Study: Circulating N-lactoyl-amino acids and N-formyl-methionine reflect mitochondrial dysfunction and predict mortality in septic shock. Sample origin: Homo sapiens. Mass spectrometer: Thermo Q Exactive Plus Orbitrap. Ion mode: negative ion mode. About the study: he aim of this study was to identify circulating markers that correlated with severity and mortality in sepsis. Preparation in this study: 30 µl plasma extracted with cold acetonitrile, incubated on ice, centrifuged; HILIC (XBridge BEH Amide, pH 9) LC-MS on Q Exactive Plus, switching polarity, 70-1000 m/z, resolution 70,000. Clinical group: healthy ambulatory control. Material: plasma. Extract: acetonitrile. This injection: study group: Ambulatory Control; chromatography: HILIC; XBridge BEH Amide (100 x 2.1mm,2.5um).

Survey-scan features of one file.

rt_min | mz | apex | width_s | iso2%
2.13 | 179.844 | 1.4e5 | 17 | -
2.13 | 224.963 | 1.4e5 | 10 | -
2.13 | 218.896 | 1.3e5 | 12 | -
2.13 | 441.031 | 9.8e4 | 14 | -
2.13 | 600.268 | 8.3e4 | 16 | -
2.13 | 198.799 | 8.2e4 | 12 | -
2.13 | 216.898 | 7.7e4 | 12 | -
2.13 | 228.954 | 7.6e4 | 11 | -
2.13 | 226.956 | 6.3e4 | 13 | -
2.13 | 324.100 | 6.2e4 | 11 | -
2.13 | 861.549 | 5.4e4 | 8 | -
2.13 | 200.797 | 5.2e4 | 10 | -
2.13 | 229.072 | 4.7e4 | 19 | -
2.13 | 646.373 | 4.6e4 | 23 | -
2.13 | 417.053 | 4.2e4 | 13 | -
2.13 | 301.683 | 4.2e4 | 16 | -
2.13 | 196.801 | 4.2e4 | 10 | -
2.13 | 463.080 | 3.9e4 | 8 | -
2.13 | 678.157 | 3.6e4 | 11 | -
2.13 | 207.051 | 3.4e4 | 14 | -
2.13 | 859.533 | 3.0e4 | 6 | -
2.15 | 574.252 | 5.7e5 | 14 | 95
2.15 | 180.827 | 4.2e5 | 13 | -
2.15 | 160.843 | 3.4e5 | 12 | -
2.15 | 411.056 | 1.9e5 | 16 | 105
2.15 | 158.845 | 1.6e5 | 11 | -
2.15 | 604.281 | 1.4e5 | 14 | -
2.15 | 226.961 | 1.4e5 | 11 | -
2.15 | 181.842 | 1.4e5 | 17 | -
2.15 | 602.285 | 1.2e5 | 14 | -
2.15 | 508.340 | 5.5e4 | 26 | -
2.15 | 303.681 | 5.4e4 | 16 | -
2.15 | 179.868 | 5.2e4 | 11 | -
2.15 | 409.117 | 5.2e4 | 11 | -
2.15 | 411.114 | 5.1e4 | 12 | -
2.15 | 175.872 | 5.1e4 | 8 | -
2.15 | 602.087 | 4.9e4 | 13 | -
2.15 | 369.118 | 3.3e4 | 8 | -
2.15 | 118.911 | 3.3e4 | 18 | -
2.15 | 393.024 | 3.1e4 | 7 | -
2.17 | 100.004 | 6.2e5 | 16 | -
2.17 | 177.870 | 1.0e5 | 11 | -
2.17 | 114.986 | 6.5e4 | 17 | -
2.17 | 222.122 | 5.6e4 | 20 | -
2.17 | 134.069 | 4.5e4 | 18 | -
2.17 | 181.928 | 4.3e4 | 12 | -
2.17 | 415.054 | 3.7e4 | 14 | -
2.17 | 162.920 | 3.6e4 | 16 | -
2.17 | 189.982 | 3.5e4 | 13 | -
2.17 | 218.046 | 2.9e4 | 27 | -
2.17 | 479.148 | 2.9e4 | 6 | -
2.19 | 232.975 | 1.6e5 | 10 | -
2.19 | 80.919 | 1.2e5 | 14 | -
2.19 | 176.850 | 7.0e4 | 17 | -
2.19 | 80.893 | 5.9e4 | 11 | -
2.19 | 78.896 | 5.1e4 | 11 | -
2.19 | 224.763 | 4.1e4 | 19 | -
2.21 | 122.033 | 9.9e4 | 22 | -
2.21 | 140.986 | 8.2e4 | 16 | -
2.21 | 425.137 | 6.8e4 | 13 | -
2.21 | 169.850 | 5.6e4 | 18 | -
2.21 | 268.930 | 5.0e4 | 14 | -
2.21 | 624.248 | 4.5e4 | 12 | -
2.21 | 303.099 | 4.2e4 | 14 | -
2.21 | 190.946 | 4.2e4 | 16 | -
2.21 | 160.922 | 3.7e4 | 16 | -
2.21 | 603.288 | 3.6e4 | 12 | -
2.21 | 578.257 | 3.5e4 | 13 | -
2.21 | 257.078 | 3.5e4 | 10 | -
2.21 | 373.607 | 3.0e4 | 13 | -
2.21 | 464.314 | 2.9e4 | 8 | -
2.23 | 189.004 | 2.4e5 | 16 | -
2.23 | 117.019 | 1.8e5 | 16 | -
2.23 | 230.977 | 1.6e5 | 11 | -
2.23 | 78.922 | 1.0e5 | 7 | -
2.23 | 91.056 | 9.1e4 | 18 | -
2.23 | 270.928 | 5.4e4 | 12 | -
2.23 | 169.051 | 5.3e4 | 26 | -
2.25 | 602.347 | 5.7e5 | 29 | -
2.25 | 211.073 | 5.3e5 | 12 | -
2.25 | 565.363 | 2.9e5 | 29 | -
2.25 | 161.009 | 8.8e4 | 14 | -
2.25 | 585.331 | 8.7e4 | 29 | -
2.25 | 504.309 | 8.7e4 | 26 | -
2.25 | 211.047 | 7.4e4 | 14 | -
2.25 | 405.265 | 4.6e4 | 23 | -
2.25 | 197.057 | 3.9e4 | 10 | -
2.25 | 78.922 | 3.6e4 | 11 | -
2.25 | 194.057 | 3.1e4 | 7 | -
2.25 | 444.052 | 3.0e4 | 16 | -
2.25 | 350.151 | 2.9e4 | 23 | -
2.27 | 254.623 | 4.2e5 | 18 | -
2.27 | 124.040 | 4.0e5 | 19 | -
2.27 | 221.118 | 3.8e5 | 20 | -
2.27 | 111.020 | 2.7e5 | 12 | -
2.27 | 563.347 | 2.7e5 | 25 | -
2.27 | 244.968 | 2.1e5 | 8 | -
2.27 | 568.362 | 2.0e5 | 29 | -
2.27 | 117.071 | 1.9e5 | 20 | -
2.27 | 246.966 | 1.8e5 | 10 | -
2.27 | 604.362 | 1.3e5 | 29 | -
2.27 | 321.003 | 1.1e5 | 10 | -
2.27 | 423.139 | 8.1e4 | 12 | -
2.27 | 566.346 | 5.3e4 | 28 | -
2.27 | 177.128 | 4.2e4 | 19 | -
2.27 | 316.019 | 3.9e4 | 6 | -
2.27 | 425.064 | 3.7e4 | 8 | -
2.27 | 165.894 | 3.6e4 | 8 | -
2.27 | 551.347 | 3.6e4 | 14 | -
2.27 | 528.216 | 3.6e4 | 8 | -
2.27 | 526.218 | 3.1e4 | 8 | -
2.27 | 78.959 | 2.8e4 | 36 | -
2.29 | 133.066 | 4.0e5 | 22 | -
2.29 | 319.005 | 1.4e5 | 7 | -
2.29 | 147.066 | 5.3e4 | 20 | -
2.29 | 318.017 | 3.2e4 | 5 | -
2.29 | 449.255 | 3.1e4 | 11 | -
2.31 | 106.044 | 9.1e4 | 17 | -
2.31 | 125.061 | 4.3e4 | 16 | -
2.31 | 558.333 | 3.8e4 | 33 | -
2.33 | 561.331 | 5.2e5 | 28 | -
2.33 | 134.895 | 3.7e5 | 7 | -
2.33 | 194.997 | 2.2e5 | 17 | -
2.33 | 580.325 | 1.6e5 | 14 | -
2.33 | 135.045 | 1.6e5 | 19 | -
2.33 | 175.059 | 1.2e5 | 18 | -
2.33 | 136.892 | 1.1e5 | 6 | -
2.33 | 278.992 | 8.2e4 | 12 | -
2.33 | 564.331 | 5.5e4 | 28 | -
2.33 | 135.895 | 4.2e4 | 10 | -
2.33 | 436.284 | 3.8e4 | 28 | -
2.33 | 139.051 | 3.5e4 | 50 | -
2.33 | 435.252 | 3.1e4 | 10 | -
2.33 | 416.022 | 3.0e4 | 12 | -
2.33 | 259.130 | 2.8e4 | 8 | -
2.35 | 480.309 | 4.4e5 | 25 | 5
2.35 | 556.326 | 4.2e5 | 15 | -
2.35 | 524.278 | 3.0e5 | 14 | -
2.35 | 552.331 | 2.8e5 | 25 | -
2.35 | 540.331 | 2.6e5 | 28 | -
2.35 | 409.236 | 8.5e4 | 12 | -
2.35 | 276.994 | 8.1e4 | 14 | -
2.35 | 229.145 | 7.0e4 | 24 | -
2.35 | 223.134 | 6.9e4 | 21 | -
2.35 | 167.083 | 6.3e4 | 17 | -
2.35 | 636.350 | 5.7e4 | 13 | -
2.35 | 576.331 | 4.7e4 | 29 | -
2.35 | 526.294 | 4.3e4 | 22 | -
2.35 | 228.161 | 4.0e4 | 19 | -
2.35 | 162.056 | 3.9e4 | 30 | -
2.35 | 351.121 | 3.8e4 | 9 | -
2.35 | 195.139 | 3.2e4 | 22 | -
2.35 | 566.384 | 3.1e4 | 24 | -
2.35 | 125.044 | 3.1e4 | 13 | -
2.35 | 143.046 | 2.8e4 | 11 | -
2.37 | 85.030 | 5.6e5 | 16 | -
2.37 | 181.051 | 2.0e5 | 21 | -
2.37 | 194.046 | 1.6e5 | 21 | -
2.37 | 199.109 | 1.3e5 | 12 | -
2.37 | 343.213 | 1.3e5 | 27 | -
2.37 | 145.087 | 1.2e5 | 49 | -
2.37 | 275.056 | 7.1e4 | 10 | -
2.37 | 239.079 | 6.9e4 | 11 | -
2.37 | 105.038 | 6.4e4 | 31 | -
2.37 | 535.315 | 5.3e4 | 25 | -
2.37 | 596.358 | 3.7e4 | 11 | -
2.37 | 213.113 | 3.5e4 | 25 | -
2.37 | 669.389 | 3.4e4 | 11 | -
2.37 | 151.007 | 2.9e4 | 13 | -
2.39 | 130.066 | 7.7e5 | 20 | -
2.39 | 500.279 | 6.8e5 | 18 | -
2.39 | 113.024 | 4.0e5 | 9 | -
2.39 | 478.295 | 3.9e5 | 21 | -
2.39 | 106.041 | 1.8e5 | 5 | -
2.39 | 173.046 | 1.8e5 | 15 | -
2.39 | 530.302 | 1.2e5 | 13 | 34
2.39 | 169.123 | 1.1e5 | 28 | -
2.39 | 502.296 | 5.9e4 | 16 | -
2.39 | 379.190 | 5.2e4 | 22 | -
2.39 | 120.057 | 4.1e4 | 46 | -
2.39 | 143.021 | 2.9e4 | 16 | -
2.39 | 134.036 | 2.9e4 | 10 | -
2.41 | 540.366 | 6.9e4 | 24 | -
2.41 | 181.054 | 3.0e4 | 9 | -
2.43 | 526.315 | 1.9e5 | 28 | -
2.43 | 498.263 | 3.5e4 | 20 | -
2.45 | 260.064 | 1.3e5 | 9 | -
2.45 | 146.966 | 5.1e4 | 6 | -
2.45 | 509.300 | 4.5e4 | 20 | -
2.45 | 83.014 | 3.0e4 | 14 | -
2.47 | 306.994 | 4.2e4 | 6 | -
2.47 | 308.992 | 4.0e4 | 6 | -
2.47 | 116.973 | 3.6e4 | 12 | -
2.49 | 173.987 | 4.3e4 | 19 | -
2.49 | 196.038 | 3.4e4 | 10 | -
2.49 | 233.045 | 2.8e4 | 6 | -
2.52 | 477.282 | 2.3e5 | 26 | -
2.52 | 119.050 | 1.8e5 | 20 | -
2.52 | 263.044 | 1.6e5 | 11 | -
2.52 | 145.014 | 1.2e5 | 24 | -
2.52 | 187.024 | 7.1e4 | 11 | -
2.52 | 512.269 | 6.4e4 | 10 | -
2.52 | 265.041 | 5.5e4 | 9 | -
2.52 | 158.993 | 4.5e4 | 15 | -
2.52 | 256.059 | 3.6e4 | 10 | -
2.52 | 474.262 | 3.4e4 | 16 | -
2.54 | 255.631 | 5.9e5 | 9 | -
2.54 | 452.279 | 3.7e5 | 24 | -
2.54 | 175.098 | 2.1e5 | 9 | -
2.54 | 211.061 | 2.0e5 | 10 | -
2.54 | 141.019 | 1.5e5 | 9 | -
2.54 | 227.067 | 1.5e5 | 10 | -
2.54 | 143.071 | 1.4e5 | 22 | -
2.54 | 127.040 | 1.3e5 | 42 | -
2.54 | 128.072 | 9.1e4 | 21 | -
2.54 | 166.039 | 8.1e4 | 10 | -
2.54 | 175.985 | 7.3e4 | 9 | -
2.54 | 277.156 | 7.0e4 | 20 | -
2.54 | 85.066 | 5.0e4 | 19 | -
2.54 | 155.083 | 4.7e4 | 16 | -
2.54 | 153.019 | 4.2e4 | 18 | -
2.54 | 469.227 | 3.6e4 | 8 | -
2.54 | 227.093 | 3.5e4 | 14 | -
2.54 | 287.089 | 3.5e4 | 9 | -
2.54 | 403.104 | 2.9e4 | 15 | -
2.56 | 113.024 | 5.1e5 | 22 | -
2.56 | 291.021 | 5.0e5 | 10 | 29
2.56 | 236.093 | 2.4e5 | 13 | -
2.56 | 206.082 | 2.3e5 | 14 | -
2.56 | 145.051 | 2.2e5 | 11 | -
2.56 | 176.984 | 1.8e5 | 11 | -
2.56 | 71.014 | 1.7e5 | 13 | -
2.56 | 254.623 | 1.6e5 | 10 | -
2.56 | 88.004 | 1.5e5 | 11 | -
2.56 | 341.170 | 1.1e5 | 9 | -
2.56 | 187.061 | 1.0e5 | 16 | -
2.56 | 184.000 | 8.5e4 | 10 | -
2.56 | 106.059 | 8.3e4 | 14 | -
2.56 | 319.192 | 7.7e4 | 13 | -
2.56 | 97.030 | 7.6e4 | 16 | -
2.56 | 213.086 | 7.3e4 | 10 | -
2.56 | 136.007 | 7.2e4 | 15 | -
2.56 | 163.040 | 7.1e4 | 22 | -
2.56 | 169.087 | 6.6e4 | 15 | -
2.56 | 197.093 | 6.5e4 | 14 | -
2.56 | 295.112 | 6.2e4 | 10 | -
2.56 | 180.067 | 6.0e4 | 13 | -
2.56 | 123.009 | 5.4e4 | 13 | -
2.56 | 156.001 | 5.2e4 | 25 | -
2.56 | 187.098 | 4.4e4 | 18 | -
2.56 | 201.077 | 4.4e4 | 18 | -
2.56 | 280.029 | 4.3e4 | 9 | -
2.56 | 247.059 | 4.1e4 | 9 | -
2.56 | 122.036 | 3.9e4 | 13 | -
2.56 | 277.069 | 3.9e4 | 6 | -
2.56 | 199.060 | 3.8e4 | 37 | -
2.56 | 109.029 | 3.5e4 | 28 | -
2.56 | 311.223 | 3.1e4 | 21 | -
2.56 | 130.059 | 3.0e4 | 18 | -
2.56 | 135.030 | 2.9e4 | 15 | -
2.56 | 168.043 | 2.9e4 | 6 | -
2.58 | 195.066 | 6.3e5 | 11 | -
2.58 | 209.046 | 5.4e5 | 14 | -
2.58 | 170.082 | 4.1e5 | 14 | -
2.58 | 76.970 | 3.7e5 | 11 | -
2.58 | 136.053 | 3.4e5 | 11 | -
2.58 | 139.007 | 2.9e5 | 15 | -
2.58 | 196.994 | 2.6e5 | 11 | -
2.58 | 99.007 | 2.5e5 | 16 | -
2.58 | 154.947 | 2.4e5 | 10 | -
2.58 | 103.015 | 1.9e5 | 9 | -
2.58 | 163.018 | 1.5e5 | 14 | -
2.58 | 181.010 | 1.2e5 | 14 | -
2.58 | 283.192 | 1.0e5 | 15 | -
2.58 | 232.979 | 9.5e4 | 10 | -
2.58 | 230.103 | 9.5e4 | 15 | -
2.58 | 121.066 | 9.0e4 | 10 | -
2.58 | 328.162 | 8.9e4 | 9 | -
2.58 | 96.978 | 8.1e4 | 11 | -
2.58 | 246.981 | 6.4e4 | 13 | -
2.58 | 122.976 | 6.2e4 | 32 | -
2.58 | 389.092 | 5.4e4 | 14 | -
2.58 | 168.067 | 5.2e4 | 24 | -
2.58 | 223.020 | 5.2e4 | 10 | -
2.58 | 155.035 | 5.0e4 | 15 | -
2.58 | 309.207 | 4.8e4 | 16 | -
2.58 | 144.067 | 4.7e4 | 15 | -
2.58 | 186.114 | 4.7e4 | 11 | -
2.58 | 253.108 | 4.6e4 | 13 | -
2.58 | 450.263 | 4.5e4 | 9 | -
2.58 | 311.169 | 4.3e4 | 11 | -
2.58 | 225.077 | 4.1e4 | 13 | -
2.58 | 448.340 | 4.1e4 | 15 | -
2.58 | 198.992 | 3.8e4 | 14 | -
2.58 | 187.007 | 3.5e4 | 16 | -
2.58 | 448.333 | 3.5e4 | 9 | -
2.58 | 471.243 | 3.2e4 | 13 | -
2.58 | 297.171 | 3.1e4 | 34 | -
2.58 | 183.066 | 3.1e4 | 16 | -
2.58 | 151.076 | 3.0e4 | 9 | -
2.58 | 126.056 | 2.9e4 | 28 | -
2.58 | 425.231 | 2.9e4 | 24 | -
2.60 | 218.031 | 2.7e5 | 18 | -
2.60 | 288.620 | 2.5e5 | 10 | -
2.60 | 199.098 | 1.6e5 | 14 | -
2.60 | 173.957 | 1.5e5 | 11 | -
2.60 | 214.145 | 1.4e5 | 14 | -
2.60 | 202.109 | 1.3e5 | 15 | -
2.60 | 95.980 | 1.2e5 | 11 | -
2.60 | 172.098 | 1.2e5 | 16 | -
2.60 | 265.108 | 1.2e5 | 11 | -
2.60 | 179.038 | 1.2e5 | 18 | -
2.60 | 204.971 | 1.1e5 | 14 | -
2.60 | 174.955 | 1.0e5 | 9 | -
2.60 | 144.996 | 9.4e4 | 13 | -
2.60 | 265.144 | 9.1e4 | 13 | -
2.60 | 115.945 | 8.9e4 | 9 | -
2.60 | 158.950 | 8.9e4 | 11 | -
2.60 | 166.051 | 8.8e4 | 15 | -
2.60 | 254.961 | 8.5e4 | 10 | -
2.60 | 193.051 | 8.5e4 | 13 | -
2.60 | 134.973 | 8.2e4 | 14 | -
2.60 | 341.124 | 7.9e4 | 15 | -
2.60 | 263.150 | 6.7e4 | 10 | -
2.60 | 122.025 | 6.7e4 | 28 | -
2.60 | 232.925 | 6.6e4 | 9 | -
2.60 | 290.104 | 6.5e4 | 13 | -
2.60 | 297.207 | 5.7e4 | 16 | -
2.60 | 87.020 | 5.7e4 | 29 | -
2.60 | 200.986 | 5.6e4 | 13 | -
2.60 | 112.015 | 5.5e4 | 18 | -
2.60 | 473.145 | 5.3e4 | 18 | -
2.60 | 87.004 | 5.3e4 | 10 | -
2.60 | 167.035 | 4.9e4 | 22 | -
2.60 | 220.945 | 4.9e4 | 14 | -
2.60 | 198.966 | 4.6e4 | 9 | -
2.60 | 101.007 | 4.6e4 | 13 | -
2.60 | 141.056 | 4.5e4 | 14 | -
2.60 | 188.939 | 4.2e4 | 13 | -
2.60 | 128.010 | 4.0e4 | 19 | -
2.60 | 216.124 | 3.7e4 | 11 | -
2.60 | 120.017 | 3.7e4 | 14 | -
2.60 | 126.031 | 3.4e4 | 59 | -
2.60 | 196.062 | 3.4e4 | 10 | -
2.60 | 164.035 | 3.3e4 | 13 | -
2.60 | 286.974 | 3.2e4 | 14 | -
2.62 | 192.067 | 4.0e5 | 14 | -
2.62 | 446.291 | 2.6e5 | 15 | -
2.62 | 293.176 | 2.3e5 | 19 | -
2.62 | 343.140 | 1.8e5 | 25 | -
2.62 | 189.113 | 1.8e5 | 13 | -
2.62 | 514.284 | 1.6e5 | 13 | -
2.62 | 230.049 | 1.4e5 | 10 | -
2.62 | 143.035 | 1.1e5 | 15 | -
2.62 | 157.051 | 1.1e5 | 15 | -
2.62 | 154.051 | 1.1e5 | 13 | -
2.62 | 285.207 | 1.0e5 | 15 | -
2.62 | 179.071 | 1.0e5 | 11 | -
2.62 | 171.066 | 7.9e4 | 15 | -
2.62 | 100.988 | 7.3e4 | 16 | -
2.62 | 100.986 | 7.1e4 | 16 | -
2.62 | 112.004 | 7.0e4 | 11 | -
2.62 | 112.999 | 6.2e4 | 14 | -
2.62 | 159.066 | 6.1e4 | 18 | -
2.62 | 89.043 | 5.9e4 | 19 | -
2.62 | 201.113 | 5.6e4 | 16 | -
2.62 | 185.046 | 5.6e4 | 15 | -
2.62 | 259.028 | 5.5e4 | 11 | -
2.62 | 509.214 | 5.4e4 | 21 | -
2.62 | 164.978 | 5.3e4 | 14 | -
2.62 | 571.345 | 5.1e4 | 23 | -
2.62 | 185.082 | 5.0e4 | 14 | -
2.62 | 156.955 | 4.6e4 | 14 | -
2.62 | 281.052 | 4.3e4 | 10 | -
2.62 | 219.078 | 4.2e4 | 14 | -
2.62 | 415.159 | 3.6e4 | 16 | -
2.62 | 255.114 | 3.6e4 | 6 | -
2.62 | 135.020 | 3.4e4 | 77 | -
2.62 | 204.913 | 3.3e4 | 6 | -
2.62 | 114.028 | 3.2e4 | 25 | -
2.62 | 257.114 | 2.9e4 | 27 | -
2.62 | 215.056 | 2.9e4 | 9 | -
2.64 | 149.028 | 6.0e5 | 13 | 5
2.64 | 185.118 | 2.5e5 | 24 | -
2.64 | 127.999 | 2.3e5 | 18 | -
2.64 | 367.103 | 2.0e5 | 14 | -
2.64 | 208.062 | 1.7e5 | 16 | -
2.64 | 117.929 | 1.5e5 | 18 | -
2.64 | 161.056 | 1.2e5 | 14 | -
2.64 | 137.024 | 1.1e5 | 11 | -
2.64 | 116.063 | 8.3e4 | 13 | -
2.64 | 114.056 | 8.2e4 | 15 | -
2.64 | 349.168 | 8.1e4 | 13 | -
2.64 | 530.310 | 8.1e4 | 14 | -
2.64 | 470.289 | 7.3e4 | 16 | -
2.64 | 161.082 | 7.2e4 | 16 | -
2.64 | 180.034 | 7.1e4 | 11 | -
2.64 | 114.934 | 7.0e4 | 15 | -
2.64 | 105.019 | 6.9e4 | 13 | -
2.64 | 216.034 | 6.9e4 | 11 | -
